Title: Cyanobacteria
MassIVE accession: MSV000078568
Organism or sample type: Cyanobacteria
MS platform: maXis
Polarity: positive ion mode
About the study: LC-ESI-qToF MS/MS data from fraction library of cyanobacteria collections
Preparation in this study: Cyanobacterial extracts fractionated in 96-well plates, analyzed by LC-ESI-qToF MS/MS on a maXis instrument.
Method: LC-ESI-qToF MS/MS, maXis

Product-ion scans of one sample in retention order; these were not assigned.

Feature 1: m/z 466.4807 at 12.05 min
158.964 ... 40; 214.255 ... 47; 226.945 ... 100; 242.274 ... 30; 308.321 ... 44; 329.099 ... 59; 370.328 ... 45; 399.108 ... 38; 446.261 ... 52

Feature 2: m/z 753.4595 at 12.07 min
95.089 ... 24; 158.965 ... 37; 206.985 ... 22; 226.952 ... 34; 265.962 ... 24; 288.062 ... 21; 339.258 ... 19; 359.186 ... 21; 367.907 ... 22; 437.083 ... 19; 444.954 ... 19; 475.338 ... 23; 497.301 ... 100; 498.306 ... 48; 531.539 ... 21; 566.770 ... 20; 591.500 ... 20; 664.428 ... 20; 709.387 ... 29; 712.379 ... 34; 716.971 ... 21; 751.511 ... 65

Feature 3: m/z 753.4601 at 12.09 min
129.058 ... 24; 158.964 ... 21; 226.955 ... 59; 263.260 ... 21; 273.192 ... 23; 315.164 ... 22; 341.282 ... 28; 362.928 ... 24; 430.919 ... 70; 459.324 ... 24; 497.306 ... 100; 672.552 ... 21; 685.492 ... 23; 687.453 ... 22; 710.387 ... 36; 712.390 ... 34; 720.063 ... 23; 749.518 ... 22; 750.516 ... 25; 750.635 ... 37; 751.505 ... 38; 751.578 ... 22

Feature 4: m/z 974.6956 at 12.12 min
158.965 ... 9; 226.954 ... 100; 362.931 ... 29; 430.918 ... 30; 431.924 ... 11; 441.301 ... 11; 466.535 ... 9; 498.907 ... 9; 566.887 ... 26; 634.873 ... 15; 702.869 ... 33; 703.877 ... 17; 770.855 ... 15; 838.840 ... 33; 839.817 ... 8; 840.497 ... 8; 885.568 ... 9; 971.705 ... 11; 971.839 ... 11; 972.593 ... 9; 972.677 ... 11; 974.688 ... 8

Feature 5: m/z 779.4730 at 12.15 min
128.098 ... 42; 161.099 ... 41; 226.952 ... 55; 251.256 ... 41; 390.246 ... 41; 494.553 ... 41; 497.310 ... 72; 506.752 ... 44; 515.748 ... 43; 523.184 ... 47; 523.320 ... 100; 557.262 ... 66; 557.770 ... 38; 558.282 ... 46; 564.768 ... 53; 572.271 ... 75; 579.431 ... 49; 587.769 ... 46; 648.471 ... 39; 711.115 ... 44; 719.836 ... 44; 720.766 ... 43

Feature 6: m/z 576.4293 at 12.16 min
176.979 ... 34; 200.958 ... 37; 256.272 ... 32; 257.264 ... 37; 282.337 ... 32; 284.304 ... 32; 302.217 ... 32; 319.190 ... 44; 439.145 ... 41; 441.301 ... 32; 442.284 ... 32; 442.891 ... 32; 444.900 ... 31; 450.121 ... 31; 492.161 ... 32; 509.120 ... 32; 515.748 ... 37; 540.332 ... 46; 573.438 ... 100; 573.537 ... 32; 574.405 ... 29; 574.545 ... 31

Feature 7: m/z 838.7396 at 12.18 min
158.967 ... 9; 226.953 ... 100; 252.963 ... 8; 294.937 ... 21; 301.222 ... 8; 362.927 ... 37; 430.913 ... 21; 464.873 ... 8; 500.904 ... 11; 566.890 ... 31; 567.885 ... 9; 609.258 ... 9; 634.873 ... 26; 635.874 ... 13; 636.442 ... 10; 637.421 ... 10; 667.531 ... 9; 702.860 ... 26; 703.878 ... 10; 704.607 ... 8; 770.859 ... 11; 780.574 ... 13

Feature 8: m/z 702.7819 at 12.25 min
138.861 ... 9; 147.117 ... 8; 158.967 ... 28; 226.125 ... 10; 226.952 ... 78; 294.942 ... 12; 362.928 ... 14; 404.146 ... 9; 430.913 ... 100; 433.924 ... 8; 439.209 ... 10; 495.265 ... 17; 498.899 ... 26; 566.892 ... 26; 567.902 ... 11; 607.398 ... 17; 635.424 ... 19; 636.454 ... 11; 637.412 ... 15; 663.457 ... 17; 699.594 ... 11; 700.566 ... 8

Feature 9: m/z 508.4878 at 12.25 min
176.220 ... 18; 184.214 ... 23; 215.791 ... 22; 227.960 ... 22; 256.266 ... 100; 257.266 ... 18; 258.267 ... 19; 284.294 ... 38; 285.312 ... 20; 296.155 ... 22; 298.313 ... 17; 326.328 ... 17; 372.149 ... 20; 379.931 ... 20; 383.423 ... 21; 453.776 ... 22; 456.907 ... 19; 505.346 ... 19; 505.508 ... 26; 506.317 ... 20; 506.367 ... 20; 506.560 ... 37

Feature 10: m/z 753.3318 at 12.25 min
158.965 ... 7; 159.979 ... 9; 226.958 ... 13; 424.266 ... 8; 430.923 ... 10; 536.434 ... 7; 601.417 ... 8; 685.435 ... 100; 686.438 ... 43; 687.442 ... 12; 688.436 ... 9; 693.362 ... 7; 694.354 ... 12; 695.351 ... 8; 709.376 ... 59; 710.382 ... 43; 711.378 ... 77; 712.378 ... 36; 749.485 ... 9; 750.407 ... 9; 751.439 ... 10; 751.526 ... 7

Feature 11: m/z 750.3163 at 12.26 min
203.182 ... 6; 226.950 ... 17; 254.300 ... 6; 352.932 ... 5; 388.216 ... 5; 451.355 ... 5; 653.306 ... 8; 685.436 ... 72; 686.438 ... 26; 686.538 ... 5; 693.346 ... 12; 699.502 ... 6; 709.380 ... 100; 709.448 ... 13; 709.656 ... 6; 710.383 ... 60; 711.380 ... 54; 712.380 ... 33; 746.847 ... 13; 747.484 ... 7; 747.849 ... 9; 748.516 ... 8

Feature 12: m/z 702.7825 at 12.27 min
158.966 ... 33; 226.952 ... 100; 294.937 ... 7; 360.976 ... 9; 362.928 ... 29; 395.177 ... 7; 430.913 ... 56; 431.917 ... 8; 435.284 ... 8; 439.208 ... 12; 494.566 ... 8; 495.268 ... 29; 498.899 ... 21; 508.115 ... 7; 551.322 ... 13; 566.888 ... 21; 567.918 ... 9; 569.381 ... 8; 632.974 ... 7; 660.464 ... 10; 685.451 ... 9; 699.502 ... 9
